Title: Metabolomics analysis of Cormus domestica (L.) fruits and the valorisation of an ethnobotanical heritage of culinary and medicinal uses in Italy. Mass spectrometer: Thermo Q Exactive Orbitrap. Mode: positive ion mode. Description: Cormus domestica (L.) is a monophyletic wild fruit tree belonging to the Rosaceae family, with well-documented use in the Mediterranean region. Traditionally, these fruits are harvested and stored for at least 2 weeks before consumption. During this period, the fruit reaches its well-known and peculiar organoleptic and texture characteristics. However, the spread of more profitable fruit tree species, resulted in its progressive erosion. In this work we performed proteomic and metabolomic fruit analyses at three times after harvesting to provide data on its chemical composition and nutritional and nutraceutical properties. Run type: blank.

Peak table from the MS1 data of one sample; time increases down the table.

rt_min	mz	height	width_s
13.20	313.273	6.9e5	13
13.20	109.065	5.8e5	4
13.20	150.008	5.8e5	2
13.21	201.979	5.9e5	4
13.21	310.877	1.6e6	7
13.21	87.960	1.0e6	14
13.21	140.068	9.2e5	5
13.21	157.122	4.6e5	3
13.22	308.880	1.9e6	7
13.22	362.929	5.7e5	3
13.22	132.102	4.3e5	3
13.22	149.972	3.6e5	3
13.23	386.896	1.0e6	3
13.23	233.147	9.3e5	4
13.23	370.923	6.5e5	3
13.23	378.901	4.2e5	2
13.23	108.081	4.2e5	9
13.23	132.920	1.1e6	4
13.23	161.914	1.1e6	2
13.23	232.971	4.2e5	2
13.23	151.111	4.1e5	5
13.24	130.923	1.2e6	4
13.24	171.950	1.1e6	3
13.24	173.947	8.2e5	9
13.24	168.942	5.6e5	3
13.24	125.980	3.3e5	3
13.24	239.962	9.5e5	2
13.24	196.973	6.8e5	3
13.24	238.956	4.9e5	2
13.24	153.127	4.5e5	2
13.24	134.919	4.4e5	2
13.24	136.062	4.0e5	4
13.24	159.157	3.8e5	2
13.24	247.162	3.5e5	2
13.25	156.952	1.9e6	3
13.25	214.989	1.4e6	3
13.25	230.962	1.3e6	3
13.25	166.002	1.2e6	2
13.25	235.010	8.0e5	3
13.25	247.016	7.1e5	2
13.25	248.937	5.5e5	2
13.25	131.929	4.8e5	2
13.25	161.950	1.2e6	2
13.25	122.929	1.1e6	3
13.25	165.953	8.5e5	4
13.25	138.983	8.3e5	4
13.25	201.008	6.5e5	5
13.25	317.872	5.2e5	2
13.25	123.013	4.7e5	3
13.25	165.956	4.5e5	2
13.25	279.955	3.9e5	3
13.25	270.279	3.7e5	2
13.26	172.982	1.5e6	4
13.26	199.974	8.3e5	5
13.26	315.875	5.3e5	1
13.26	369.924	4.9e5	2
13.26	189.980	4.3e5	4
13.26	188.969	3.4e5	1
13.26	154.976	1.3e6	5
13.26	327.900	1.1e6	5
13.26	295.875	9.9e5	5
13.26	297.872	6.7e5	5
13.26	156.974	5.9e5	4
13.26	169.015	4.4e5	4
13.26	306.872	4.2e5	2
13.27	312.922	1.6e6	4
13.27	143.999	1.5e6	8
13.27	303.921	9.0e5	11
13.27	247.880	7.8e5	3
13.27	118.983	7.2e5	10
13.27	122.961	6.1e5	4
13.27	172.988	5.0e5	4
13.27	153.009	4.9e5	6
13.27	278.898	4.1e5	3
13.27	161.001	3.4e5	2
13.27	314.920	3.4e5	2
13.27	182.977	2.2e6	6
13.27	266.925	1.7e6	4
13.27	105.954	1.6e6	7
13.27	150.951	1.4e6	7
13.27	293.877	1.1e6	6
13.27	180.028	7.3e5	8
13.27	237.884	6.5e5	5
13.27	249.878	5.2e5	3
13.27	148.002	5.2e5	6
13.27	185.995	5.0e5	5
13.27	272.907	4.9e5	2
13.27	161.998	4.5e5	8
13.28	294.920	1.6e6	10
13.28	310.924	1.4e6	4
13.28	157.978	1.4e6	21
13.28	242.880	1.3e6	5
13.28	325.903	1.1e6	5
13.28	240.885	8.4e5	5
13.28	252.909	7.8e5	5
13.28	268.923	6.8e5	5
13.28	301.937	6.8e5	5
13.28	151.011	4.8e5	3
13.28	107.028	4.5e5	7
13.28	304.928	4.3e5	8
13.28	324.904	3.8e5	3
13.28	166.964	3.8e5	3
13.28	270.896	3.2e5	3
13.28	244.878	1.6e6	5
13.28	304.920	1.3e6	5
13.28	111.982	6.3e5	9
13.28	156.042	5.9e5	4
13.28	201.972	4.4e5	3
13.28	187.044	3.4e5	3
13.28	280.896	3.4e5	3
13.29	157.963	1.9e6	20
13.29	117.971	6.7e5	11
13.29	246.876	6.0e5	5
13.29	190.004	5.9e5	10
13.29	118.975	5.4e5	7
13.29	296.909	4.4e5	3
13.29	223.997	4.2e5	15
13.29	145.985	1.1e6	6
13.29	159.962	8.7e5	21
13.29	293.935	5.9e5	8
13.29	298.907	4.2e5	3
13.29	277.952	4.0e5	4
13.29	113.980	3.6e5	2
13.30	164.981	2.2e6	8
13.30	131.950	1.7e6	22
13.30	281.946	1.6e6	7
13.30	163.912	6.5e5	11
13.30	158.998	6.5e5	8
13.30	171.943	5.5e5	3
13.30	147.984	5.0e5	6
13.30	139.007	4.9e5	14
13.30	278.952	3.9e5	4
13.31	198.007	4.6e5	12
13.31	313.024	3.2e5	3
13.32	204.141	7.6e5	21
13.32	303.935	7.6e5	10
13.32	210.018	6.4e5	13
13.32	317.951	6.0e5	8
13.32	285.242	5.9e5	20
13.32	188.164	5.8e5	9
13.32	319.078	5.2e5	3
13.32	175.096	5.2e5	28
13.32	284.286	5.1e5	6
13.32	309.907	4.3e5	21
13.32	193.086	4.1e5	10
13.32	181.049	4.1e5	3
13.32	281.266	4.0e5	4
13.32	228.196	4.0e5	3
13.32	96.044	4.0e5	2
13.32	275.258	3.8e5	1
13.32	185.117	3.2e5	3
13.32	197.006	1.6e6	12
13.32	282.908	8.1e5	10
13.32	273.917	3.2e5	4
13.32	134.081	2.8e5	4
13.33	280.911	1.4e6	11
13.33	281.911	7.9e5	14
13.33	109.984	4.0e5	13
13.33	142.002	3.9e5	11
13.33	115.039	4.8e5	7
13.33	199.937	3.6e5	9
13.33	135.117	3.4e5	3
13.34	289.956	6.6e5	9
13.34	270.922	6.0e5	15
13.34	316.901	5.4e5	12
13.34	183.032	4.1e5	18
13.34	142.999	3.9e5	9
13.34	90.091	2.9e5	2
13.34	179.106	2.8e5	2
13.34	288.906	5.3e5	9
13.35	197.003	5.0e5	9
13.35	266.982	4.9e5	8
13.35	217.105	2.8e5	4
13.36	256.944	1.3e6	11
13.36	284.906	5.6e5	10
13.36	274.918	4.1e5	9
13.36	282.997	3.9e5	17
13.36	271.920	3.6e5	12
13.36	317.901	3.3e5	5
13.36	293.927	7.3e5	11
13.36	283.999	2.9e5	8
13.37	108.976	5.3e5	14
13.37	118.983	3.4e5	7
13.38	165.981	6.4e5	17
13.39	173.022	1.1e6	5
13.39	163.971	4.0e5	9
13.39	192.972	3.0e5	5
13.39	273.917	2.8e5	2
13.39	177.992	1.7e6	23
13.40	285.000	7.4e5	18
13.40	279.965	3.9e5	14
13.40	256.235	3.2e5	4
13.40	176.979	3.1e5	16
13.40	281.961	3.1e5	9
13.40	259.190	2.8e5	3
13.41	271.909	2.1e6	19
13.41	280.961	1.6e6	17
13.41	279.911	4.5e5	15
13.41	278.966	4.5e5	14
13.44	162.991	1.6e6	31
13.44	175.988	1.4e6	30
13.44	188.011	4.5e5	24
13.44	197.153	2.9e5	2
13.45	186.012	1.1e6	30
13.45	94.065	2.9e5	2
13.46	189.005	7.8e5	26
13.46	133.966	5.1e5	27
13.46	208.990	4.6e5	22
13.46	181.002	3.9e5	28
13.46	160.016	7.1e5	32
13.46	250.971	4.8e5	55
13.47	188.008	7.9e5	29
13.47	105.971	3.9e5	42
13.48	157.018	2.1e6	41
13.48	179.992	4.9e5	31
13.48	126.986	4.6e5	44
13.48	163.984	3.9e5	4
13.48	192.972	3.3e5	9
13.48	174.985	2.8e5	12
13.49	185.012	1.1e6	27
13.49	170.117	3.3e5	4
13.50	251.973	3.7e5	64
13.50	241.954	3.1e5	11
13.51	158.017	2.0e6	42
13.51	189.112	3.5e5	26
13.51	160.075	2.7e5	4
13.53	222.112	2.9e5	10
13.54	161.010	1.5e6	37
13.55	160.013	1.4e6	37
13.55	281.918	4.4e5	28
13.56	149.972	2.8e5	37
13.56	112.076	2.9e5	14
13.57	151.969	3.5e5	35
13.58	166.964	3.4e5	15
13.58	239.237	2.9e5	4
13.58	506.529	3.0e5	5
13.58	297.242	2.9e5	9
13.58	281.267	2.9e5	9
13.58	102.947	2.9e5	21
13.58	229.180	2.8e5	5
13.58	154.050	2.8e5	10
13.59	203.127	7.2e5	33
13.59	264.268	3.2e5	3
13.59	319.078	3.1e5	3
13.59	155.034	3.0e5	14
13.59	149.071	2.8e5	2
13.59	140.070	2.8e5	33
13.59	122.929	4.6e5	32
13.59	151.972	3.4e5	41
13.61	184.989	6.8e5	42
13.62	178.963	2.2e6	41
13.62	209.982	4.7e5	51
13.63	427.433	2.9e5	36
13.63	157.086	4.7e5	88
13.63	181.158	3.2e5	7
13.63	188.164	2.8e5	2
13.65	258.901	4.7e5	29
13.65	132.065	3.2e5	8
13.65	222.112	3.1e5	17
13.66	161.973	3.1e5	49
13.66	154.982	1.5e6	67
13.66	98.961	2.8e5	5
13.67	187.964	4.1e5	64
13.68	137.029	2.8e5	41
13.68	167.118	3.2e5	4
13.69	236.990	3.9e5	41
13.77	297.279	9.6e5	61
13.77	187.169	3.2e5	47
13.83	343.339	2.8e5	55
13.95	189.112	3.3e5	34
13.96	145.997	3.2e5	62
14.02	140.940	6.1e5	55
14.05	143.002	4.8e5	61
14.05	146.994	3.3e5	53
14.06	227.938	3.3e5	57
14.09	149.132	3.3e5	34
14.09	124.112	2.9e5	29
14.10	120.981	2.3e6	28
14.11	144.001	4.2e5	58
14.12	146.937	5.2e5	56
14.16	158.963	1.2e6	2
14.16	164.948	1.0e6	49
14.16	108.958	8.7e5	58
14.19	158.963	1.1e6	24
14.23	116.966	3.3e5	32
14.24	171.996	6.3e5	63
14.24	111.968	2.9e5	61
14.26	163.940	4.7e5	28
14.27	195.966	4.6e5	49
14.27	148.976	1.2e6	59
14.30	130.982	1.2e6	49
14.30	243.232	1.1e6	49
14.30	272.266	9.2e5	48
14.30	135.945	7.2e5	32
14.30	215.200	3.3e5	52
14.30	167.055	3.2e5	38
14.31	153.956	3.7e5	32
14.31	206.045	1.1e6	37
14.31	258.251	5.7e5	37
14.31	158.977	5.7e5	37
14.31	146.944	2.9e5	35
14.31	355.284	2.8e5	7
14.36	286.282	3.3e5	35
14.40	126.937	3.6e5	39
14.48	120.981	2.0e6	6
14.58	124.112	2.9e5	13
14.63	120.981	1.8e6	4
14.67	148.976	9.0e5	12
14.70	125.986	1.9e6	35
14.73	120.981	1.7e6	5
14.84	125.986	1.9e6	10
14.86	157.086	3.8e5	8
14.87	120.981	1.7e6	4
14.91	148.976	8.6e5	6
